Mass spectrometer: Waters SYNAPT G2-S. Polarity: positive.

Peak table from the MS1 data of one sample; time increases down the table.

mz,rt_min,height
285.881,5.20,3.1e2
186.186,5.20,2.4e2
236.169,5.20,2.3e2
168.919,5.20,2.2e2
217.884,5.20,2.1e2
241.883,5.26,8.3e2
135.992,5.26,6.9e2
250.953,5.26,5.7e2
220.937,5.26,3.2e2
163.076,5.26,2.6e2
267.134,5.26,2.6e2
610.181,5.26,2.0e2
109.969,5.32,5.9e2
213.110,5.32,5.1e2
591.356,5.32,4.2e2
192.937,5.32,3.6e2
271.152,5.32,1.9e2
199.094,5.40,3.5e2
150.913,5.40,3.1e2
122.964,5.40,3.1e2
247.892,5.46,5.6e2
301.139,5.46,5.0e2
127.978,5.46,3.8e2
130.008,5.46,3.5e2
154.990,5.46,3.3e2
125.964,5.46,3.1e2
145.955,5.46,2.8e2
105.954,5.54,3.8e2
219.930,5.54,3.2e2
310.936,5.59,4.3e2
247.889,5.59,4.2e2
189.936,5.59,3.5e2
219.897,5.59,2.4e2
288.919,5.67,5.8e2
370.233,5.67,4.8e2
101.957,5.67,4.0e2
243.883,5.67,4.0e2
327.206,5.67,3.4e2
403.085,5.73,8.2e2
261.498,5.73,6.0e2
188.937,5.73,4.4e2
201.072,5.73,3.1e2
123.117,5.79,5.8e2
777.199,5.79,4.9e2
715.035,5.87,8.8e2
237.936,5.87,6.2e2
108.962,5.93,5.6e2
327.408,5.93,5.4e2
142.987,5.93,4.1e2
261.130,5.93,4.1e2
192.928,5.93,3.9e2
241.884,6.01,7.5e2
100.510,6.01,7.0e2
756.369,6.01,6.5e2
567.296,6.01,6.1e2
112.955,6.83,6.7e2
191.104,6.97,5.4e2
219.056,7.23,4.9e2
812.931,7.31,7.1e2
426.819,7.31,5.7e2
158.096,7.31,5.2e2
249.144,7.45,6.5e2
301.074,7.51,8.3e2
291.866,7.51,5.7e2
263.160,7.51,5.1e2
193.130,7.59,8.2e2
755.866,7.59,7.1e2
177.127,7.59,6.0e2
279.156,7.59,5.4e2
786.650,7.65,7.1e2
715.200,7.71,8.1e2
245.098,7.71,3.7e2
810.600,7.85,8.1e2
623.314,7.85,7.7e2
118.963,7.85,6.8e2
429.304,7.85,6.4e2
213.110,7.85,6.1e2
341.264,7.93,7.7e2
768.555,7.93,6.8e2
758.566,7.93,6.1e2
125.964,7.99,6.5e2
392.839,8.07,4.1e2
233.150,8.13,6.2e2
758.556,8.13,5.6e2
140.961,8.13,4.8e2
746.555,8.13,4.0e2
371.159,8.19,8.1e2
715.192,8.19,7.8e2
132.055,8.19,6.0e2
422.791,8.19,5.1e2
236.168,8.19,4.8e2
247.167,8.27,5.9e2
187.148,8.27,5.3e2
148.087,8.27,3.8e2
621.299,8.33,7.5e2
280.096,8.33,5.9e2
257.914,8.33,5.3e2
339.112,8.33,4.6e2
247.876,8.33,4.6e2
815.631,8.33,4.1e2
436.804,8.41,8.3e2
423.293,8.41,5.2e2
619.281,8.41,4.7e2
499.186,8.41,4.6e2
487.229,8.47,8.9e2
291.192,8.47,6.2e2
145.980,8.47,5.3e2
459.233,8.47,4.7e2
124.955,8.47,4.6e2
145.954,8.55,8.3e2
100.013,8.55,7.6e2
116.962,8.55,6.9e2
252.858,8.55,4.9e2
118.959,8.55,4.2e2
790.617,8.61,8.9e2
104.954,8.61,7.4e2
341.303,8.61,5.6e2
236.167,8.61,4.3e2
434.297,8.67,8.4e2
187.126,8.67,7.1e2
157.084,8.67,6.3e2
246.879,8.67,6.2e2
716.522,8.67,5.8e2
118.967,8.67,5.2e2
201.072,8.67,5.0e2
745.551,8.67,5.0e2
317.809,8.76,6.6e2
230.141,8.82,7.2e2
250.861,8.82,6.0e2
414.267,8.82,5.3e2
384.321,8.90,8.0e2
220.111,8.90,6.7e2
421.289,8.96,8.6e2
158.964,10.37,8.2e2
125.090,10.71,8.5e2
741.507,10.71,8.3e2
280.095,10.71,7.0e2
787.538,11.11,7.8e2
761.591,11.19,8.2e2
715.562,11.33,7.6e2
201.072,11.39,8.0e2
779.502,11.39,7.2e2
778.653,11.47,7.0e2
706.568,11.47,6.1e2
767.618,11.53,5.4e2
740.618,11.58,8.6e2
722.580,11.58,8.3e2
787.516,11.58,6.9e2
778.513,11.67,8.6e2
756.603,11.72,8.0e2
732.479,11.80,8.7e2
733.507,11.86,8.0e2
706.574,11.94,7.7e2
762.603,11.94,7.5e2
103.075,11.94,7.0e2
762.593,12.06,8.9e2
713.555,12.06,7.9e2
809.642,12.06,7.7e2
754.589,12.06,6.9e2
377.120,12.06,6.1e2
743.579,12.14,8.8e2
745.574,12.14,7.1e2
754.636,12.14,6.8e2
749.501,12.20,7.5e2
778.665,12.20,6.5e2
125.071,12.20,6.3e2
742.522,12.28,8.2e2
756.622,12.28,7.2e2
114.091,12.28,6.8e2
728.584,12.28,6.4e2
745.592,12.34,7.9e2
280.096,12.42,8.7e2
706.516,12.42,7.8e2
799.535,12.42,7.3e2
766.640,12.48,8.2e2
118.065,12.48,7.6e2
748.593,12.48,6.4e2
218.108,12.48,6.3e2
271.150,12.54,8.7e2
762.619,12.62,8.7e2
311.254,12.62,8.0e2
773.621,12.62,7.9e2
734.551,12.62,7.7e2
753.607,12.62,7.7e2
331.208,12.62,7.5e2
193.132,12.62,6.9e2
367.334,12.67,8.7e2
250.177,12.67,7.2e2
376.256,12.67,7.1e2
178.133,12.67,6.4e2
752.638,12.75,8.8e2
772.620,12.75,7.4e2
693.560,12.75,6.6e2
742.500,12.81,6.8e2
777.635,12.95,7.7e2
737.611,12.95,7.2e2
726.477,13.01,8.4e2
155.974,13.64,3.7e2
274.857,13.72,8.8e2
172.862,13.72,8.1e2
192.938,13.72,6.9e2
229.859,13.72,6.7e2
158.002,13.72,6.6e2
136.462,13.85,6.8e2
159.968,13.85,5.9e2
323.831,13.91,8.4e2
363.788,13.91,6.2e2
368.829,13.91,5.8e2
297.836,13.91,4.7e2
288.863,13.91,3.9e2
219.861,13.91,3.5e2
328.874,13.91,3.5e2
157.083,13.91,3.1e2
175.919,13.91,2.5e2
160.964,13.97,7.0e2
291.857,13.97,6.4e2
270.885,13.97,6.0e2
336.863,13.97,5.8e2
260.861,13.97,5.3e2
156.966,13.97,4.0e2
338.823,13.97,3.7e2
374.813,13.97,3.1e2
110.960,14.05,5.6e2
337.830,14.05,4.9e2
246.897,14.05,4.9e2
402.806,14.05,4.3e2
122.969,14.05,3.8e2
240.391,14.05,3.4e2
168.918,14.11,8.7e2
367.824,14.11,7.3e2
228.891,14.11,5.8e2
308.867,14.11,5.2e2
238.937,14.11,3.6e2
309.851,14.11,3.5e2
317.854,14.11,3.4e2
224.907,14.11,2.8e2
373.812,14.19,7.3e2
252.896,14.19,6.3e2
220.935,14.19,4.5e2
235.868,14.19,4.1e2
407.785,14.19,3.4e2
112.976,14.19,3.2e2
237.872,14.19,2.6e2
336.824,14.24,7.5e2
256.879,14.24,4.2e2
177.967,14.24,2.9e2
110.975,14.24,2.7e2
313.845,14.32,4.1e2
210.947,14.32,3.5e2
264.904,14.32,2.7e2
284.924,14.32,2.4e2
183.929,14.38,5.1e2
195.930,14.38,3.3e2
269.875,14.44,2.8e2
206.947,14.58,4.8e2
233.875,14.65,2.7e2
